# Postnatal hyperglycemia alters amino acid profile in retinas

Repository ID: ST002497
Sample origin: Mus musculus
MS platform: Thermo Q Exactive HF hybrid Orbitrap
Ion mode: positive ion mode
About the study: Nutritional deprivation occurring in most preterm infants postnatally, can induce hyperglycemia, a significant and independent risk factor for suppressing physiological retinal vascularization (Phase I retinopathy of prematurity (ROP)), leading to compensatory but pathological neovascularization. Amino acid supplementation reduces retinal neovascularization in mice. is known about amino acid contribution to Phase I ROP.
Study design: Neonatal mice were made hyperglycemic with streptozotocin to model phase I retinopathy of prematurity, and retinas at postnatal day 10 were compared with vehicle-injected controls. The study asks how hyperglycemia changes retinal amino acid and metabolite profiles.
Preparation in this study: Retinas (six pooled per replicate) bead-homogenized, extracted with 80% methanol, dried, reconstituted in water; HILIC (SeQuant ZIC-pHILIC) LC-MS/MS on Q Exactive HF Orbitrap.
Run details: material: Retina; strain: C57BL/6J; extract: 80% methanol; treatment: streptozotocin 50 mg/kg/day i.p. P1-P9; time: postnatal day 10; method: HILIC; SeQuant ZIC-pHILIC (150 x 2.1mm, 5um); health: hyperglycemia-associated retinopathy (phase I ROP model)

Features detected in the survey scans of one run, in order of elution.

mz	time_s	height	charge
333.1401	490	9.1e4	-
391.1263	490	4.8e4	-
202.2276	490	4.0e4	-
353.1770	490	3.9e4	-
347.0946	490	3.4e4	-
529.7639	490	3.4e4	-
228.0977	491	9.4e4	-
212.1518	491	7.7e4	-
355.1219	491	5.7e4	-
367.1971	491	4.6e4	-
208.0810	491	3.9e4	-
248.0948	491	3.8e4	-
200.1758	491	3.8e4	-
147.9839	491	3.7e4	-
317.1104	491	3.4e4	-
205.0445	493	3.5e5	-
209.0184	493	1.5e5	-
113.0002	493	1.4e5	-
187.0365	494	3.2e5	-
120.0658	494	1.2e5	-
534.1558	494	1.2e5	1
231.0004	494	5.7e4	-
227.1136	495	1.4e5	1
448.1827	495	1.3e5	-
235.9127	495	7.0e4	-
470.1647	495	6.1e4	-
157.0248	495	4.7e4	-
174.1488	497	4.1e5	1
477.1627	497	2.6e5	1
455.1806	497	1.4e5	-
512.1738	497	8.5e4	1
100.0511	497	8.0e4	-
233.9145	497	7.3e4	-
172.1163	497	4.9e4	-
284.1601	497	4.9e4	-
492.1468	497	4.8e4	-
385.2557	497	4.2e4	-
421.1497	497	4.0e4	-
111.0558	498	2.8e5	-
173.0421	498	2.3e5	-
